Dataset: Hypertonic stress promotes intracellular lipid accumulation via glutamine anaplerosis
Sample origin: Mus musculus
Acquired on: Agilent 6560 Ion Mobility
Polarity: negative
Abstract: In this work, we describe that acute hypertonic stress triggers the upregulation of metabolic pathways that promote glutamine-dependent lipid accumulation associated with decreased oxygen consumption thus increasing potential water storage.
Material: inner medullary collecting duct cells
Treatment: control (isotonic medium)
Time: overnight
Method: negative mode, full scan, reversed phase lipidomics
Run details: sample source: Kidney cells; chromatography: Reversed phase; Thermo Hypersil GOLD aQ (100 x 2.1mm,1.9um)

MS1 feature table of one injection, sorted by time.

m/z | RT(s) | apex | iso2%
1470.097 | 783 | 9.9e3 | -
687.498 | 783 | 8.3e3 | -
226.996 | 783 | 8.1e3 | -
244.986 | 783 | 8.1e3 | -
1429.098 | 783 | 8.1e3 | -
1454.111 | 784 | 2.3e4 | 52
1515.162 | 784 | 1.9e4 | -
594.511 | 784 | 1.3e4 | -
1300.075 | 784 | 1.1e4 | -
1390.064 | 785 | 1.4e4 | 87
1458.089 | 786 | 1.8e4 | 49
1416.078 | 786 | 1.6e4 | 74
1562.083 | 786 | 9.5e3 | -
280.999 | 786 | 7.8e3 | -
495.018 | 786 | 7.7e3 | -
1671.140 | 787 | 2.4e4 | 65
1603.116 | 787 | 1.8e4 | -
1655.134 | 787 | 1.7e4 | 65
1681.157 | 787 | 1.5e4 | 59
1630.124 | 787 | 1.4e4 | -
850.593 | 787 | 1.4e4 | -
808.513 | 787 | 1.3e4 | -
1587.098 | 787 | 1.3e4 | 85
1642.169 | 787 | 1.0e4 | -
369.004 | 787 | 7.9e3 | -
1631.140 | 788 | 2.4e4 | -
1697.155 | 788 | 1.6e4 | -
487.020 | 788 | 8.1e3 | -
1637.100 | 789 | 1.5e4 | -
824.573 | 790 | 1.6e4 | -
477.018 | 790 | 8.5e3 | -
391.006 | 790 | 7.9e3 | -
623.033 | 790 | 7.8e3 | -
474.286 | 790 | 7.8e3 | -
357.004 | 790 | 7.8e3 | -
1466.091 | 791 | 2.2e4 | -
835.591 | 791 | 2.2e4 | -
605.587 | 791 | 2.0e4 | -
649.612 | 791 | 1.6e4 | -
593.409 | 791 | 1.5e4 | -
693.638 | 791 | 1.4e4 | -
791.045 | 791 | 8.9e3 | -
529.023 | 791 | 8.4e3 | -
583.029 | 791 | 8.3e3 | -
609.031 | 791 | 8.3e3 | -
661.034 | 791 | 8.3e3 | -
705.640 | 791 | 8.1e3 | -
723.649 | 791 | 8.1e3 | -
433.013 | 791 | 8.0e3 | -
307.003 | 791 | 8.0e3 | -
751.042 | 791 | 7.8e3 | -
679.623 | 792 | 1.9e4 | -
755.543 | 792 | 1.4e4 | -
431.010 | 792 | 8.3e3 | -
551.027 | 792 | 8.3e3 | -
569.027 | 792 | 8.0e3 | -
725.039 | 792 | 7.9e3 | -
413.012 | 792 | 7.9e3 | -
858.589 | 793 | 2.4e4 | -
922.579 | 793 | 1.9e4 | -
719.655 | 793 | 1.3e4 | -
1419.095 | 793 | 9.0e3 | -
712.525 | 794 | 1.5e4 | -
1462.877 | 794 | 1.5e4 | -
1602.152 | 794 | 1.4e4 | 59
1483.118 | 794 | 1.2e4 | -
799.552 | 794 | 1.1e4 | -
852.605 | 794 | 9.4e3 | -
1533.157 | 795 | 1.1e4 | -
1588.151 | 796 | 1.6e4 | -
860.590 | 796 | 1.3e4 | -
1647.143 | 796 | 1.2e4 | -
1558.174 | 796 | 1.2e4 | -
886.606 | 797 | 1.6e4 | -
846.549 | 797 | 1.6e4 | -
1642.185 | 797 | 1.2e4 | -
1514.124 | 797 | 1.1e4 | -
690.508 | 798 | 2.3e4 | -
796.551 | 798 | 1.4e4 | -
185.118 | 798 | 8.6e3 | -
1632.142 | 799 | 1.9e4 | 61
1597.128 | 799 | 1.1e4 | -
185.366 | 799 | 8.4e3 | -
194.583 | 800 | 1.8e4 | -
194.835 | 800 | 1.6e4 | -
195.087 | 800 | 1.2e4 | -
201.413 | 801 | 1.3e4 | -
201.158 | 801 | 1.3e4 | -
173.185 | 801 | 1.0e4 | -
172.945 | 801 | 9.9e3 | -
201.669 | 801 | 9.7e3 | -
194.332 | 801 | 9.4e3 | -
200.903 | 801 | 8.1e3 | -
179.237 | 802 | 1.3e4 | -
784.511 | 803 | 2.1e4 | -
179.482 | 803 | 1.3e4 | -
1493.086 | 803 | 9.7e3 | -
185.614 | 803 | 9.1e3 | -
179.726 | 803 | 8.2e3 | -
239.060 | 804 | 1.3e4 | -
1658.153 | 804 | 1.2e4 | 61
185.862 | 804 | 9.9e3 | -
635.597 | 805 | 1.2e4 | -
638.537 | 805 | 9.5e3 | -
1447.107 | 805 | 8.8e3 | -
785.578 | 805 | 8.3e3 | -
813.564 | 806 | 2.0e4 | -
1675.170 | 806 | 1.7e4 | -
772.584 | 806 | 1.2e4 | -
173.045 | 806 | 1.2e4 | -
1488.107 | 806 | 1.1e4 | -
209.004 | 806 | 8.8e3 | -
1473.124 | 806 | 8.7e3 | -
176.998 | 806 | 8.6e3 | -
827.622 | 807 | 1.6e4 | -
129.019 | 807 | 9.2e3 | -
117.019 | 807 | 9.2e3 | -
162.982 | 807 | 8.7e3 | -
1326.072 | 808 | 2.4e4 | -
1495.105 | 808 | 1.6e4 | -
1250.041 | 808 | 7.8e3 | -
106.675 | 809 | 1.1e4 | -
106.476 | 810 | 1.1e4 | -
1102.048 | 811 | 1.4e4 | 42
1252.054 | 811 | 1.2e4 | -
593.528 | 811 | 9.3e3 | -
834.756 | 812 | 1.8e4 | -
1390.126 | 812 | 1.7e4 | -
624.522 | 812 | 1.4e4 | -
1468.079 | 813 | 1.2e4 | -
688.526 | 813 | 9.1e3 | -
772.553 | 814 | 2.0e4 | -
1344.084 | 814 | 2.0e4 | 58
1364.103 | 814 | 1.7e4 | -
1416.138 | 814 | 1.6e4 | 49
755.548 | 814 | 1.4e4 | -
1110.035 | 815 | 1.4e4 | 39
1441.105 | 815 | 1.1e4 | 61
185.028 | 815 | 9.0e3 | -
843.598 | 816 | 1.7e4 | -
957.568 | 817 | 1.6e4 | -
868.611 | 817 | 1.2e4 | -
1677.178 | 817 | 1.0e4 | -
1515.093 | 817 | 9.8e3 | -
622.525 | 817 | 8.5e3 | -
139.007 | 817 | 7.8e3 | -
746.540 | 818 | 2.4e4 | -
820.560 | 818 | 1.7e4 | -
817.590 | 818 | 1.6e4 | -
1680.133 | 818 | 7.7e3 | -
826.563 | 819 | 1.3e4 | -
1532.110 | 819 | 1.3e4 | -
1450.877 | 819 | 9.0e3 | -
1643.187 | 820 | 1.1e4 | -
1534.122 | 820 | 8.5e3 | -
1567.123 | 821 | 1.3e4 | -
1578.113 | 821 | 1.2e4 | -
1505.113 | 822 | 1.5e4 | -
781.570 | 822 | 1.4e4 | -
853.638 | 822 | 1.3e4 | -
1572.156 | 822 | 1.1e4 | -
1641.134 | 822 | 8.2e3 | -
1554.141 | 823 | 1.8e4 | 66
1479.099 | 823 | 1.3e4 | -
689.644 | 823 | 1.1e4 | -
547.023 | 823 | 8.7e3 | -
363.008 | 823 | 8.3e3 | -
405.015 | 823 | 8.2e3 | -
605.586 | 823 | 7.9e3 | -
1546.146 | 824 | 2.2e4 | -
836.544 | 824 | 2.1e4 | -
773.574 | 824 | 1.6e4 | -
1588.172 | 824 | 9.7e3 | -
693.642 | 824 | 8.2e3 | -
369.004 | 824 | 7.9e3 | -
555.024 | 824 | 7.9e3 | -
595.028 | 824 | 7.9e3 | -
449.012 | 824 | 7.8e3 | -
719.041 | 824 | 7.8e3 | -
649.613 | 825 | 1.6e4 | -
908.602 | 825 | 1.6e4 | -
1584.164 | 825 | 1.5e4 | -
581.526 | 825 | 1.2e4 | -
1581.150 | 825 | 9.1e3 | -
583.028 | 825 | 8.9e3 | -
339.007 | 825 | 8.2e3 | -
383.012 | 825 | 8.1e3 | -
557.025 | 825 | 8.0e3 | -
1551.139 | 825 | 8.0e3 | -
483.017 | 825 | 7.8e3 | -
611.033 | 825 | 7.8e3 | -
1600.175 | 826 | 2.1e4 | -
924.594 | 826 | 1.9e4 | -
1626.197 | 826 | 1.6e4 | 49
877.583 | 826 | 1.5e4 | -
823.567 | 826 | 1.0e4 | -
319.002 | 826 | 8.9e3 | -
487.019 | 826 | 8.7e3 | -
1652.211 | 826 | 8.3e3 | -
869.619 | 826 | 8.1e3 | -
587.029 | 826 | 8.0e3 | -
469.020 | 826 | 7.8e3 | -
798.532 | 827 | 9.2e3 | -
837.605 | 827 | 8.4e3 | -
1452.079 | 828 | 2.4e4 | -
1165.757 | 828 | 2.3e4 | -
777.700 | 828 | 1.3e4 | -
733.673 | 828 | 1.0e4 | -
1433.099 | 829 | 1.5e4 | -
826.592 | 830 | 2.1e4 | -
1480.110 | 830 | 2.1e4 | -
1191.773 | 830 | 1.1e4 | -
1280.082 | 830 | 9.9e3 | -
906.618 | 830 | 9.4e3 | -
1424.047 | 830 | 8.6e3 | -
932.638 | 830 | 8.2e3 | -
1217.790 | 830 | 8.1e3 | -
1516.105 | 831 | 2.0e4 | 65
903.598 | 831 | 1.7e4 | -
779.705 | 831 | 1.1e4 | -
687.533 | 831 | 9.3e3 | -
862.562 | 832 | 1.3e4 | -
1458.112 | 832 | 1.1e4 | -
631.603 | 832 | 1.1e4 | -
1527.163 | 832 | 1.0e4 | -
852.613 | 832 | 9.7e3 | -
765.695 | 832 | 9.2e3 | -
715.541 | 832 | 8.4e3 | -
886.579 | 833 | 1.4e4 | -
1589.174 | 833 | 9.3e3 | -
624.557 | 833 | 9.0e3 | -
835.737 | 833 | 9.0e3 | -
1539.149 | 834 | 2.4e4 | -
679.622 | 834 | 1.3e4 | -
1477.135 | 835 | 8.8e3 | -
1506.132 | 836 | 2.3e4 | -
564.536 | 836 | 2.1e4 | -
1558.155 | 836 | 2.1e4 | -
892.641 | 836 | 1.5e4 | -
1493.095 | 836 | 1.3e4 | -
1255.071 | 836 | 1.2e4 | -
1457.108 | 836 | 1.2e4 | -
1320.084 | 836 | 9.6e3 | -
1610.198 | 836 | 9.6e3 | -
1406.088 | 837 | 1.8e4 | -
662.574 | 837 | 1.6e4 | -
901.616 | 837 | 1.5e4 | -
1580.148 | 837 | 1.1e4 | -
639.033 | 837 | 9.0e3 | -
1519.111 | 837 | 7.9e3 | -
705.671 | 838 | 2.0e4 | -
1540.155 | 838 | 1.8e4 | -
759.565 | 838 | 1.1e4 | -
692.662 | 838 | 8.8e3 | -
651.624 | 839 | 7.9e3 | -
925.596 | 839 | 7.8e3 | -
1281.085 | 839 | 7.8e3 | -
854.626 | 840 | 1.9e4 | -
239.060 | 841 | 2.1e4 | -
1422.121 | 841 | 1.9e4 | -
1586.200 | 841 | 1.5e4 | -
313.078 | 841 | 1.2e4 | -
1628.210 | 841 | 1.0e4 | -
1576.184 | 842 | 2.3e4 | -
1500.542 | 842 | 1.0e4 | -
1475.032 | 842 | 9.8e3 | -
1342.120 | 842 | 9.0e3 | -
865.594 | 843 | 1.1e4 | -
1550.170 | 844 | 1.7e4 | -
1579.176 | 844 | 1.1e4 | -
1481.152 | 845 | 1.9e4 | 63
635.626 | 845 | 1.7e4 | -
731.632 | 846 | 1.2e4 | -
884.605 | 847 | 2.4e4 | -
763.691 | 847 | 1.0e4 | -
1528.165 | 847 | 9.8e3 | -
1469.133 | 847 | 8.6e3 | -
721.670 | 848 | 2.2e4 | -
735.685 | 848 | 1.6e4 | -
813.606 | 849 | 2.1e4 | -
1487.150 | 849 | 2.0e4 | 94
1556.162 | 849 | 8.2e3 | -
908.637 | 850 | 2.2e4 | 27
1296.081 | 850 | 1.5e4 | 46
1504.150 | 850 | 9.7e3 | -
1530.149 | 850 | 9.1e3 | -
647.633 | 851 | 1.7e4 | -
1513.110 | 851 | 1.5e4 | -
870.622 | 852 | 2.3e4 | -
1588.218 | 853 | 1.2e4 | -
1600.150 | 854 | 1.2e4 | -
1503.157 | 854 | 8.2e3 | -
1630.232 | 856 | 2.3e4 | 52
1628.213 | 856 | 8.5e3 | -
1566.184 | 857 | 2.4e4 | 95
1688.200 | 859 | 1.9e4 | 62
1577.162 | 860 | 2.3e4 | -
578.552 | 860 | 1.8e4 | -
824.579 | 860 | 1.3e4 | -
1412.161 | 860 | 8.2e3 | -
1452.892 | 862 | 2.3e4 | 37
820.549 | 862 | 8.0e3 | -
1575.226 | 862 | 7.9e3 | -
1529.173 | 863 | 8.8e3 | -
1556.205 | 863 | 8.4e3 | -
777.577 | 863 | 7.9e3 | -
649.645 | 864 | 1.5e4 | -
838.563 | 864 | 1.5e4 | -
747.686 | 864 | 1.2e4 | -
968.581 | 864 | 9.8e3 | -
779.707 | 865 | 9.1e3 | -
839.621 | 865 | 8.2e3 | -
848.592 | 865 | 8.1e3 | -
897.631 | 866 | 1.9e4 | -
927.613 | 866 | 1.9e4 | -
923.647 | 866 | 1.7e4 | -
1672.241 | 866 | 1.3e4 | 60
848.776 | 866 | 8.8e3 | -
1584.191 | 868 | 1.4e4 | -
775.583 | 868 | 1.1e4 | -
622.580 | 868 | 1.1e4 | -
765.698 | 868 | 8.1e3 | -
493.498 | 869 | 9.9e3 | -
864.573 | 870 | 1.3e4 | -
726.625 | 870 | 1.0e4 | -
305.008 | 870 | 8.0e3 | -
801.610 | 871 | 9.9e3 | -
731.691 | 872 | 2.1e4 | -
401.006 | 872 | 1.0e4 | -
274.999 | 872 | 8.9e3 | -
241.008 | 872 | 8.3e3 | -
952.626 | 872 | 8.3e3 | -
393.009 | 872 | 7.9e3 | -
239.059 | 873 | 2.0e4 | -
313.078 | 873 | 1.8e4 | -
165.040 | 873 | 1.6e4 | -
761.517 | 873 | 1.3e4 | -
296.999 | 873 | 8.8e3 | -
877.615 | 874 | 1.4e4 | -
661.647 | 874 | 1.3e4 | -
419.012 | 874 | 9.1e3 | -
787.532 | 874 | 9.0e3 | -
811.531 | 874 | 8.6e3 | -
507.021 | 874 | 8.6e3 | -
731.042 | 874 | 8.3e3 | -
276.992 | 875 | 1.0e4 | -
247.000 | 875 | 9.7e3 | -
329.004 | 875 | 9.2e3 | -
911.060 | 875 | 7.7e3 | -
903.631 | 876 | 1.7e4 | -
815.564 | 876 | 1.5e4 | -
280.998 | 876 | 1.3e4 | -
549.525 | 876 | 1.2e4 | -
242.991 | 876 | 9.4e3 | -
1526.179 | 876 | 8.9e3 | -
565.520 | 876 | 8.8e3 | -
421.013 | 876 | 8.5e3 | -
303.003 | 876 | 8.2e3 | -
820.612 | 877 | 1.4e4 | -
1544.184 | 877 | 1.2e4 | -
1474.149 | 877 | 9.2e3 | -
285.000 | 877 | 8.4e3 | -
1500.162 | 877 | 8.2e3 | -
263.003 | 877 | 8.1e3 | -
878.616 | 877 | 8.0e3 | -
1458.125 | 878 | 2.2e4 | -
803.565 | 878 | 1.3e4 | -
769.596 | 878 | 1.2e4 | -
665.036 | 878 | 1.0e4 | -
273.009 | 878 | 8.3e3 | -
507.513 | 879 | 1.4e4 | -
775.722 | 879 | 1.3e4 | -
1569.195 | 879 | 1.0e4 | -
881.057 | 879 | 8.1e3 | -
1484.139 | 879 | 1.9e4 | -
1492.923 | 879 | 1.3e4 | -
507.478 | 879 | 9.7e3 | -
764.697 | 879 | 8.1e3 | -
822.756 | 879 | 7.9e3 | -
1460.134 | 880 | 1.7e4 | -
692.661 | 880 | 1.5e4 | -
591.572 | 880 | 1.4e4 | -
1510.153 | 880 | 1.2e4 | 92
757.046 | 880 | 1.0e4 | -
1519.159 | 880 | 9.2e3 | -
806.735 | 882 | 9.7e3 | -
773.736 | 882 | 8.9e3 | -
592.570 | 882 | 2.3e4 | -
1534.895 | 882 | 1.8e4 | -
821.752 | 882 | 1.4e4 | -
618.583 | 882 | 1.3e4 | -
681.582 | 882 | 1.1e4 | -
387.015 | 882 | 1.0e4 | -
644.598 | 882 | 9.5e3 | -
276.997 | 882 | 9.1e3 | -
655.563 | 882 | 8.8e3 | -
1135.719 | 883 | 1.3e4 | -
722.673 | 883 | 1.0e4 | -
703.659 | 883 | 9.3e3 | -
155.071 | 883 | 9.1e3 | -
